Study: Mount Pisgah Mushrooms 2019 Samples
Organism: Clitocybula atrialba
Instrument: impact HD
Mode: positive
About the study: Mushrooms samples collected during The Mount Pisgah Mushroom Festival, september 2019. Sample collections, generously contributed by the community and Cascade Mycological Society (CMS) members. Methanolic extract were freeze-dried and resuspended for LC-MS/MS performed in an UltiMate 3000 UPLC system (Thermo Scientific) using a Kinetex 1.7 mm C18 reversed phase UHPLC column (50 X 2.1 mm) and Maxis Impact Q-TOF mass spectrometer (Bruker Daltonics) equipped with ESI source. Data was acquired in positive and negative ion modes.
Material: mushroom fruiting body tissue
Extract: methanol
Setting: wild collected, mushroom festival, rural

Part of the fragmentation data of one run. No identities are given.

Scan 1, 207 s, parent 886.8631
#	Mass	Relative intensity
1	110.0427	78
2	237.0821	26
3	265.0787	28
4	282.0993	14
5	319.1288	100
6	446.1615	46
7	471.1499	18
8	526.1949	14
9	572.2015	19
10	709.2632	18
11	846.3176	15
12	862.3474	39
13	863.3492	18
14	872.3320	41
15	873.3357	16
16	881.3774	47
17	882.3829	24
18	883.3827	36

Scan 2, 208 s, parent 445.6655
#	Mass	Relative intensity
1	107.0202	30
2	110.0430	34
3	119.0212	12
4	136.0501	100
5	137.0531	12
6	144.0557	18
7	162.0318	67
8	167.0701	13
9	195.0684	13
10	237.0806	23
11	239.0974	64
12	265.0788	12
13	280.0824	13
14	282.0992	39
15	303.1217	29
16	319.1285	45
17	420.1815	35
18	443.3543	21

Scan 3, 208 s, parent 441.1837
#	Mass	Relative intensity
1	84.0490	13
2	107.0199	29
3	110.0423	22
4	129.0760	50
5	134.0342	19
6	136.0499	100
7	144.0564	21
8	146.0352	30
9	162.0321	65
10	230.1322	16
11	239.0975	19
12	280.0838	17
13	282.0977	35
14	310.1643	19
15	325.1081	13
16	411.2182	14
17	421.3092	16
18	439.2924	14

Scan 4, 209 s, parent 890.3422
#	Mass	Relative intensity
1	110.0428	23
2	237.0808	10
3	239.0987	4
4	265.0789	10
5	282.1006	5
6	319.1292	22
7	320.1312	4
8	423.1606	4
9	446.1634	11
10	471.1502	6
11	526.1995	4
12	554.1910	4
13	572.2032	4
14	709.2642	3
15	862.3425	6
16	872.3344	7
17	873.3376	4
18	890.3426	100

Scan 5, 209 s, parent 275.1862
#	Mass	Relative intensity
1	79.0220	15
2	91.0229	14
3	93.0379	10
4	95.0555	8
5	105.0411	100
6	106.0439	8
7	107.0566	9
8	117.0407	9
9	119.0575	17
10	121.0740	7
11	127.0072	24
12	131.0597	7
13	133.0748	14
14	135.0933	9
15	144.0574	18
16	145.0807	7
17	175.0915	8
18	273.1847	12

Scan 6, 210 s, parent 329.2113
#	Mass	Relative intensity
1	105.0407	26
2	106.0442	2
3	137.0455	1
4	167.1324	2
5	169.1480	2
6	199.1035	23
7	200.1072	3
8	213.1403	1
9	225.1423	2
10	241.1174	20
11	242.1203	3
12	259.1286	12
13	260.1325	2
14	269.1866	2
15	329.2114	100

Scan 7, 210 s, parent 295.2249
#	Mass	Relative intensity
1	95.0299	5
2	109.0476	2
3	137.0457	15
4	155.0579	3
5	165.1162	44
6	166.1196	5
7	179.1329	2
8	207.1306	30
9	208.1335	4
10	225.1424	39
11	226.1459	4
12	235.2006	2
13	293.2170	2
14	295.2251	100

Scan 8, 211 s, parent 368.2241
#	Mass	Relative intensity
1	137.0462	7
2	144.0561	86
3	145.0593	9
4	207.1307	6
5	225.1423	100
6	226.1459	11
7	349.2390	4
8	368.2244	33

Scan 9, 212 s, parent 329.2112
#	Mass	Relative intensity
1	95.0296	1
2	103.0249	2
3	105.0409	33
4	106.0444	3
5	137.0458	5
6	165.1162	3
7	199.1036	9
8	207.1304	3
9	225.1423	2
10	241.1175	6
11	259.1292	15
12	260.1327	2
13	269.1871	2
14	329.2116	100

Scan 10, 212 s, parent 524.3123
#	Mass	Relative intensity
1	127.0057	19
2	145.0184	8
3	209.0920	34
4	210.0945	5
5	385.2231	6
6	403.2345	40
7	404.2371	10
8	421.2456	100
9	422.2494	30
10	423.2460	8
11	480.3208	73
12	481.3239	23
13	482.3246	6

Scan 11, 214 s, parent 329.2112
#	Mass	Relative intensity
1	105.0407	24
2	106.0441	2
3	137.0454	2
4	165.1161	10
5	166.1201	1
6	207.1302	8
7	225.1420	2
8	259.1290	5
9	269.1862	2
10	329.2112	100

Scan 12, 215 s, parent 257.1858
#	Mass	Relative intensity
1	83.0277	4
2	103.0250	6
3	105.0407	100
4	106.0445	7
5	153.1142	6
6	185.0861	4
7	187.1025	55
8	188.1055	6
9	257.1856	89

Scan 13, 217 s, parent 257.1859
#	Mass	Relative intensity
1	103.0250	6
2	105.0407	84
3	106.0442	6
4	153.1149	11
5	187.1024	24
6	257.1858	100

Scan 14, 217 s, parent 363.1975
#	Mass	Relative intensity
1	103.0234	2
2	105.0407	42
3	106.0436	3
4	107.0571	2
5	127.0067	3
6	143.0592	2
7	144.0583	4
8	160.0526	2
9	161.0745	2
10	185.0774	3
11	199.1025	8
12	241.1176	9
13	259.1279	5
14	303.1741	4
15	308.2105	2
16	361.1806	3
17	361.2303	5
18	363.1968	100

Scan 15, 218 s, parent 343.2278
#	Mass	Relative intensity
1	105.0409	22
2	106.0444	2
3	109.0471	1
4	125.9984	2
5	151.0624	1
6	170.0521	1
7	185.0770	4
8	213.1203	10
9	214.1236	2
10	239.1588	4
11	255.1335	8
12	256.1369	1
13	273.1458	7
14	274.1492	1
15	341.2127	2
16	343.2277	100

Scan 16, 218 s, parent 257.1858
#	Mass	Relative intensity
1	103.0244	6
2	105.0408	100
3	106.0441	8
4	153.1147	10
5	187.1021	25
6	257.1856	95

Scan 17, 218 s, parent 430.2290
#	Mass	Relative intensity
1	88.0074	6
2	116.0432	4
3	118.0584	10
4	125.9976	9
5	170.0528	5
6	185.0775	100
7	186.0819	20
8	187.0746	4
9	229.0707	40
10	230.0771	15
11	239.1263	5
12	372.7129	9
13	373.2130	5
14	424.3132	5
15	427.2585	15
16	428.2668	10

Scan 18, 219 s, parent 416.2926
#	Mass	Relative intensity
1	86.0284	20
2	87.0137	12
3	89.0115	18
4	104.0417	33
5	105.0411	25
6	128.1172	9
7	144.0553	14
8	172.1111	12
9	202.1429	31
10	228.1787	26
11	246.1362	40
12	298.1890	9
13	342.2359	23
14	388.2892	10
15	398.3203	19
16	400.2815	100
17	401.2823	21
18	414.2769	10

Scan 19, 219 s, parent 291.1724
#	Mass	Relative intensity
1	103.0249	5
2	105.0408	98
3	106.0443	8
4	187.1025	13
5	291.1724	100

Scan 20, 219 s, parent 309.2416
#	Mass	Relative intensity
1	105.0411	2
2	109.0473	2
3	123.0644	1
4	124.0729	1
5	138.0905	1
6	151.0629	4
7	169.0751	1
8	179.1331	17
9	180.1366	2
10	193.1499	1
11	194.1580	1
12	221.1474	11
13	222.1491	1
14	239.1593	14
15	240.1619	2
16	307.2254	1
17	309.2416	100

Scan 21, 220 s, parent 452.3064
#	Mass	Relative intensity
1	105.0407	8
2	110.0425	39
3	112.0582	5
4	127.0850	3
5	136.0356	3
6	137.0219	4
7	144.0563	7
8	156.0535	44
9	234.1678	5
10	262.1633	6
11	374.2606	6
12	406.2992	33
13	407.3019	10
14	408.3113	3
15	432.3051	15
16	433.3082	4
17	450.3124	5
18	452.3059	100

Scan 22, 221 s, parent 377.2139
#	Mass	Relative intensity
1	103.0245	2
2	105.0408	32
3	106.0441	3
4	213.1201	8
5	214.1268	2
6	255.1330	5
7	273.1454	5
8	377.2134	100

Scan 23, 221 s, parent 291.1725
#	Mass	Relative intensity
1	79.0213	4
2	103.0249	5
3	105.0407	100
4	106.0449	7
5	144.0559	7
6	187.1019	12
7	291.1723	91

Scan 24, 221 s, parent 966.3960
#	Mass	Relative intensity
1	136.0503	74
2	162.0321	79
3	263.0877	39
4	282.1003	96
5	310.0949	35
6	325.1077	34
7	351.0880	36
8	471.1495	98
9	526.1947	58
10	554.1909	79
11	572.2007	100
12	573.2051	38
13	642.2231	33
14	668.2322	49
15	686.2524	34
16	803.3021	30
17	821.3199	39
18	849.3166	59

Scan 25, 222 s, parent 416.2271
#	Mass	Relative intensity
1	105.0407	10
2	144.0562	83
3	145.0599	10
4	198.1281	6
5	213.1211	9
6	228.1803	10
7	244.1378	9
8	255.1344	24
9	256.1385	4
10	273.1459	100
11	274.1495	20
12	400.2812	10
13	414.2992	5
14	416.2257	46

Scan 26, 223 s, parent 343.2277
#	Mass	Relative intensity
1	105.0406	23
2	106.0447	2
3	125.9982	1
4	127.0054	1
5	144.0562	2
6	151.0617	2
7	179.1325	10
8	180.1402	1
9	181.1486	6
10	185.0778	3
11	193.1493	1
12	221.1472	9
13	227.1583	4
14	239.1588	4
15	273.1461	4
16	274.1500	1
17	341.2158	2
18	343.2277	100

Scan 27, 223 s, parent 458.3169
#	Mass	Relative intensity
1	86.0279	5
2	128.0552	10
3	146.0679	100
4	147.0710	8
5	340.2130	5
6	440.3051	6
7	455.3152	13
8	458.3174	37

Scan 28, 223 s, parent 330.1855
#	Mass	Relative intensity
1	103.0240	5
2	105.0409	61
3	117.0429	4
4	144.0559	100
5	145.0602	12
6	185.0775	9
7	187.1020	69
8	188.1060	8
9	229.1173	7

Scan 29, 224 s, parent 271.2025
#	Mass	Relative intensity
1	97.0459	7
2	103.0249	3
3	105.0406	52
4	106.0445	4
5	167.1320	7
6	199.1034	15
7	201.1193	39
8	202.1219	5
9	269.1869	7
10	271.2022	100

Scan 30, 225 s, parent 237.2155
#	Mass	Relative intensity
1	97.0458	31
2	165.1158	5
3	167.1317	89
4	168.1354	8
5	237.2157	100

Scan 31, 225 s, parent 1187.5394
#	Mass	Relative intensity
1	308.1817	11
2	309.1843	1
3	365.0990	2
4	476.2761	2
5	494.3669	2
6	499.2993	2
7	516.3527	2
8	574.3157	1
9	616.3348	2
10	879.3943	2
11	1042.4670	3
12	1070.4706	4
13	1071.4661	3
14	1088.4800	2
15	1159.5491	3
16	1169.5159	2
17	1185.5341	2
18	1187.5411	100

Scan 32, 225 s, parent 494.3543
#	Mass	Relative intensity
1	95.0300	28
2	141.1021	4
3	208.0771	5
4	391.2877	100
5	392.2902	23
6	450.3633	60
7	451.3654	18
8	479.2767	11

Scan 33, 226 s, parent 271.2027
#	Mass	Relative intensity
1	79.0218	2
2	97.0459	5
3	103.0250	4
4	105.0407	49
5	106.0445	4
6	124.0727	2
7	167.1319	7
8	199.1019	2
9	201.1192	21
10	202.1234	3
11	269.1872	3
12	271.2025	100

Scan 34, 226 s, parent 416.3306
#	Mass	Relative intensity
1	130.0964	100
2	131.0996	9
3	155.0828	6
4	284.2082	4
5	302.2198	43
6	303.2229	8
7	348.2070	5
8	387.1962	4
9	416.3303	11

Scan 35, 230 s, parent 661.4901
#	Mass	Relative intensity
1	109.0725	15
2	155.0831	100
3	156.0866	10
4	171.0798	6
5	173.0954	68
6	174.0990	8
7	189.0921	4
8	195.1177	9
9	259.1905	4
10	277.2021	46
11	278.2055	9
12	295.2140	31
13	296.2178	6

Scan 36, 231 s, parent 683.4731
#	Mass	Relative intensity
1	186.0850	7
2	351.2038	54
3	352.2100	13
4	353.2197	100
5	354.2233	19
6	355.2261	5
7	622.0258	6
8	636.3918	6

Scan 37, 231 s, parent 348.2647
#	Mass	Relative intensity
1	81.0365	6
2	91.0227	5
3	93.0394	7
4	95.0545	7
5	103.0250	5
6	105.0408	100
7	106.0447	6
8	107.0555	5
9	109.0735	12
10	121.0737	5
11	144.0571	6
12	155.0828	6
13	173.0972	6
14	181.1017	7
15	213.0835	28
16	231.0954	39
17	232.0962	16
18	348.2605	15

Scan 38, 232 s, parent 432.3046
#	Mass	Relative intensity
1	105.0408	48
2	106.0445	5
3	119.0577	2
4	122.0685	3
5	192.0817	16
6	216.1564	21
7	217.1603	4
8	234.1684	47
9	235.1719	8
10	244.1394	6
11	262.1649	11
12	276.1819	9
13	374.2608	6
14	386.2710	11
15	387.2765	2
16	414.2936	4
17	416.3068	2
18	432.3051	100

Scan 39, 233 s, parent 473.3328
#	Mass	Relative intensity
1	144.0561	100
2	145.0589	12
3	158.0738	5
4	240.1412	4
5	254.1960	12
6	266.1751	10
7	283.1556	4
8	312.2412	36
9	313.2437	6
10	324.2429	13
11	340.2374	6
12	342.2522	5
13	420.2835	5
14	455.3210	23
15	456.3215	9
16	471.3151	7
17	473.3312	11

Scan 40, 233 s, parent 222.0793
#	Mass	Relative intensity
1	91.0220	16
2	93.0382	18
3	98.0308	12
4	98.9493	17
5	105.0394	27
6	129.0455	12
7	135.0218	17
8	138.0278	27
9	138.0674	12
10	140.0287	15
11	141.0429	15
12	148.0856	18
13	148.9956	37
14	153.0790	28
15	153.1149	100
16	154.1161	31
17	167.1334	17
18	208.9958	13

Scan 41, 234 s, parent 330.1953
#	Mass	Relative intensity
1	105.0408	37
2	174.0694	5
3	270.1715	4
4	284.1879	6
5	312.1839	100
6	313.1870	16
7	330.1951	19

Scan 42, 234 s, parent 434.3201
#	Mass	Relative intensity
1	105.0408	18
2	218.1725	27
3	219.1755	4
4	262.1656	33
5	263.1687	6
6	358.2643	9
7	416.3091	100
8	417.3123	31
9	418.3162	5
10	434.3197	11

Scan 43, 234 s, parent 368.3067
#	Mass	Relative intensity
1	105.0409	9
2	114.0998	8
3	140.0821	6
4	144.0557	5
5	148.0514	5
6	158.0945	5
7	170.1683	95
8	171.1718	10
9	196.1495	6
10	214.1618	100
11	215.1660	13
12	228.1787	5
13	254.1953	8
14	312.2411	6
15	352.1907	7
16	368.3066	83

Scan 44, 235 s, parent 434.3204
#	Mass	Relative intensity
1	105.0407	40
2	218.1725	27
3	219.1757	5
4	234.1683	11
5	262.1657	51
6	263.1690	9
7	358.2645	10
8	414.2921	4
9	416.3093	100
10	417.3123	31
11	432.3043	35
12	434.3186	10

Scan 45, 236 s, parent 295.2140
#	Mass	Relative intensity
1	91.0235	4
2	93.0391	5
3	95.0553	4
4	105.0409	7
5	119.0577	4
6	133.0756	5
7	140.0822	6
8	147.0921	4
9	151.0882	13
10	163.0885	7
11	165.1049	7
12	236.1833	5
13	250.2005	7
14	278.1976	100
15	279.2009	19

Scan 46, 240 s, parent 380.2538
#	Mass	Relative intensity
1	89.0105	26
2	105.0407	5
3	128.1165	7
4	154.0994	6
5	172.1113	6
6	184.1853	87
7	185.1881	11
8	228.1786	100
9	229.1814	10
10	254.1945	5
11	312.2426	6
12	378.2902	9
13	380.2534	41

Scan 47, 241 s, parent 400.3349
#	Mass	Relative intensity
1	95.0546	5
2	105.0406	11
3	114.0997	9
4	123.0535	22
5	140.0827	5
6	158.0947	5
7	184.1850	18
8	208.1150	13
9	228.1789	60
10	229.1817	12
11	244.1383	100
12	245.1409	14
13	286.2249	8
14	324.2788	7
15	382.3234	66
16	383.3262	18
17	398.3210	6
18	400.3338	14

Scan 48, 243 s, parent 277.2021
#	Mass	Relative intensity
1	67.0200	8
2	79.0215	36
3	81.0372	22
4	91.0238	22
5	93.0390	59
6	95.0546	24
7	105.0406	24
8	107.0568	50
9	119.0580	17
10	121.0737	59
11	131.0593	8
12	133.0749	15
13	135.0913	100
14	136.0945	9
15	145.0766	9
16	147.0929	12
17	149.1080	17
18	277.2023	25

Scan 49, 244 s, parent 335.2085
#	Mass	Relative intensity
1	105.0417	24
2	107.0549	7
3	127.0063	11
4	143.0483	10
5	144.0563	100
6	145.0579	9
7	167.1317	10
8	185.0775	10
9	193.1496	99
10	194.1517	11
11	223.1998	7
12	267.1946	8
13	316.2162	21
14	317.1978	97
15	318.2007	12
16	333.1615	28
17	333.2079	18
18	335.2058	77

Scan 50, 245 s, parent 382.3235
#	Mass	Relative intensity
1	105.0414	7
2	114.1001	5
3	128.1171	5
4	140.0825	6
5	154.0992	5
6	158.0959	4
7	172.1117	7
8	184.1852	94
9	185.1893	14
10	228.1786	100
11	229.1814	15
12	242.1952	28
13	254.1958	7
14	312.2408	7
15	380.3069	14
16	382.3227	99

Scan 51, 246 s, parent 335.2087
#	Mass	Relative intensity
1	105.0411	8
2	107.0568	4
3	120.0546	3
4	127.0047	3
5	144.0544	4
6	148.0869	3
7	185.0765	8
8	212.0527	3
9	274.2012	9
10	299.1852	5
11	306.2325	13
12	307.2339	5
13	317.1966	60
14	318.2004	9
15	319.2113	4
16	333.1633	17
17	333.2214	20
18	335.2087	100

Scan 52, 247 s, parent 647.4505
#	Mass	Relative intensity
1	317.1972	16
2	335.2086	100
3	336.2120	21

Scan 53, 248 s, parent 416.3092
#	Mass	Relative intensity
1	105.0406	78
2	106.0447	7
3	218.1724	89
4	219.1754	20
5	244.1534	6
6	254.1965	13
7	262.1651	98
8	263.1684	19
9	276.1820	26
10	277.1867	5
11	396.3405	4
12	414.2923	10
13	416.3090	100

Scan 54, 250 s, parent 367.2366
#	Mass	Relative intensity
1	95.0544	7
2	105.0403	10
3	119.0581	6
4	144.0553	15
5	170.1688	23
6	197.0276	22
7	215.0413	18
8	229.0575	8
9	233.0545	11
10	277.2089	9
11	294.2226	6
12	295.2244	21
13	348.2412	16
14	351.1788	8
15	364.3145	8
16	365.2232	9
17	365.3087	94
18	367.2364	100

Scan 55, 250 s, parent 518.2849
#	Mass	Relative intensity
1	172.9988	11
2	175.1268	13
3	179.1216	22
4	184.0526	12
5	303.2192	100
6	304.2239	22
7	321.2321	10
8	346.2641	15
9	359.2478	15
10	369.1856	36
11	377.2602	86
12	378.2626	22
13	387.1971	21
14	455.2122	24
15	457.2290	40
16	475.2404	87
17	476.2442	21
18	518.2850	11

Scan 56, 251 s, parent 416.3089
#	Mass	Relative intensity
1	105.0408	69
2	106.0438	7
3	218.1723	88
4	219.1759	15
5	244.1540	4
6	254.1960	9
7	262.1654	91
8	263.1686	18
9	416.3093	100

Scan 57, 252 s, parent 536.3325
#	Mass	Relative intensity
1	104.0777	24
2	124.9729	4
3	184.0523	100
4	185.0554	7
5	518.3199	20
6	519.3246	5
7	534.3197	5

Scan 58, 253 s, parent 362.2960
#	Mass	Relative intensity
1	274.2028	19
2	275.2065	3
3	292.2143	56
4	293.2179	10
5	362.2962	100

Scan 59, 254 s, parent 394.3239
#	Mass	Relative intensity
1	100.0828	9
2	105.0407	38
3	106.0445	2
4	139.0860	8
5	144.0563	2
6	210.2036	7
7	228.1794	12
8	229.1820	3
9	238.2014	2
10	290.1991	3
11	292.2136	3
12	392.2697	3
13	392.3008	2
14	394.3236	100

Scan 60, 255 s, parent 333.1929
#	Mass	Relative intensity
1	95.0544	8
2	105.0406	86
3	109.0720	9
4	117.0385	5
5	121.0725	6
6	127.0068	6
7	135.0547	5
8	144.0584	7
9	161.0723	6
10	188.0866	10
11	229.1528	5
12	263.1411	6
13	286.2039	6
14	314.1991	65
15	315.2000	20
16	331.2072	31
17	331.2548	6
18	333.1940	100

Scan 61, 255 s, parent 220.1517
#	Mass	Relative intensity
1	79.0209	5
2	91.0238	8
3	93.0384	4
4	103.0244	7
5	105.0406	100
6	106.0446	6
7	121.0384	6
8	133.0765	4
9	146.0466	7
10	161.0735	19

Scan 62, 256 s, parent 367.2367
#	Mass	Relative intensity
1	140.0815	9
2	196.1493	8
3	214.1617	100
4	215.1653	13
5	367.2361	42

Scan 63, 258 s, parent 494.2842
#	Mass	Relative intensity
1	144.0564	15
2	147.0934	23
3	149.1086	17
4	151.0877	38
5	153.0673	37
6	154.9880	16
7	227.1106	20
8	236.1329	37
9	249.2060	18
10	261.2066	15
11	277.2022	100
12	278.2088	18
13	307.0828	21
14	335.2478	19
15	337.2623	25
16	351.2429	74
17	352.2441	18
18	353.2589	31

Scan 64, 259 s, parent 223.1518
#	Mass	Relative intensity
1	67.0206	17
2	79.0212	23
3	81.0380	90
4	82.0423	14
5	91.0217	20
6	93.0391	31
7	95.0550	100
8	97.9380	8
9	105.0405	19
10	107.0578	15
11	109.0732	25
12	117.0412	13
13	119.0586	12
14	121.0738	17
15	130.9764	10
16	145.0761	12
17	148.9893	14
18	209.0668	8

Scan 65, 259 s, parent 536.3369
#	Mass	Relative intensity
1	86.0653	4
2	104.0778	26
3	124.9728	5
4	184.0524	100
5	185.0556	5
6	449.2804	6
7	534.3167	12
8	536.3324	8

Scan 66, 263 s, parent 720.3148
#	Mass	Relative intensity
1	152.0465	5
2	154.9868	15
3	188.0714	10
4	220.0190	34
5	250.0315	16
6	263.2237	10
7	268.0442	9
8	286.0546	8
9	304.0675	5
10	335.2091	9
11	409.2492	100
12	410.2529	21
13	538.2901	12
14	539.2924	4
15	568.2998	7

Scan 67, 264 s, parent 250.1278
#	Mass	Relative intensity
1	81.0369	6
2	91.0229	11
3	92.0183	6
4	93.0265	82
5	94.0312	5
6	108.0518	46
7	109.0550	6
8	110.0294	4
9	120.0171	100
10	121.0205	11
11	137.0716	13
12	152.0465	44
13	153.0489	6
14	174.1048	14
15	206.1363	9
16	218.0982	18
17	250.1296	13

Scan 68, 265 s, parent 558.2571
#	Mass	Relative intensity
1	95.0549	8
2	98.9544	11
3	109.0726	7
4	123.0898	5
5	137.1069	5
6	142.0017	11
7	154.9867	100
8	161.1093	4
9	163.1256	5
10	234.9599	12
11	245.2104	20
12	263.2221	49
13	264.2256	12
14	306.2674	5

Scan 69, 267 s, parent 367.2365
#	Mass	Relative intensity
1	86.0656	1
2	105.0415	2
3	136.9053	3
4	144.0555	5
5	145.0626	1
6	147.0933	1
7	154.9180	2
8	173.1123	1
9	184.0516	2
10	223.2025	3
11	235.2024	1
12	251.1090	1
13	253.1252	1
14	295.2259	2
15	364.3100	4
16	365.2240	3
17	365.3077	17
18	367.2364	100

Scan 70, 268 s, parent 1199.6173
#	Mass	Relative intensity
1	184.0525	100
2	185.0567	5
3	502.3267	18
4	503.3306	6
5	600.3054	58
6	601.3087	17
7	622.2867	8
8	1199.6132	9

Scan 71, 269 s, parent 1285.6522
#	Mass	Relative intensity
1	184.0527	4
2	335.2027	1
3	337.2635	1
4	406.2995	8
5	407.3015	3
6	502.3284	3
7	563.2107	2
8	600.3065	4
9	601.3080	1
10	622.2880	28
11	623.2911	7
12	624.2932	2
13	1140.5811	1
14	1168.5718	2
15	1186.5867	2
16	1257.6619	2
17	1258.6560	1
18	1285.6514	100

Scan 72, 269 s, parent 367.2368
#	Mass	Relative intensity
1	81.0372	2
2	95.0559	2
3	105.0401	9
4	107.0572	3
5	134.0710	1
6	136.9056	3
7	144.0564	9
8	211.0785	2
9	223.1998	13
10	224.2007	2
11	245.1810	2
12	292.2090	2
13	295.2352	3
14	351.1848	2
15	364.3107	2
16	365.2236	10
17	365.3083	17
18	367.2362	100

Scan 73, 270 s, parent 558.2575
#	Mass	Relative intensity
1	81.0374	7
2	95.0548	8
3	98.9542	13
4	105.0399	10
5	109.0720	8
6	123.0894	11
7	142.0012	9
8	154.9864	100
9	161.1087	7
10	175.1269	7
11	234.9592	17
12	245.2097	23
13	252.9716	7
14	262.1671	12
15	263.2219	52
16	264.2267	13
17	306.2671	9
18	335.2087	16

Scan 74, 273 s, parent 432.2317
#	Mass	Relative intensity
1	88.0809	8
2	91.0234	5
3	93.0393	5
4	105.0406	21
5	107.0572	32
6	108.0598	4
7	111.0165	6
8	118.0576	6
9	119.0581	100
10	120.0619	10
11	122.0698	6
12	129.0282	7
13	135.0549	72
14	136.0579	11
15	137.0814	28
16	152.0312	5
17	353.1910	4
18	430.3234	5
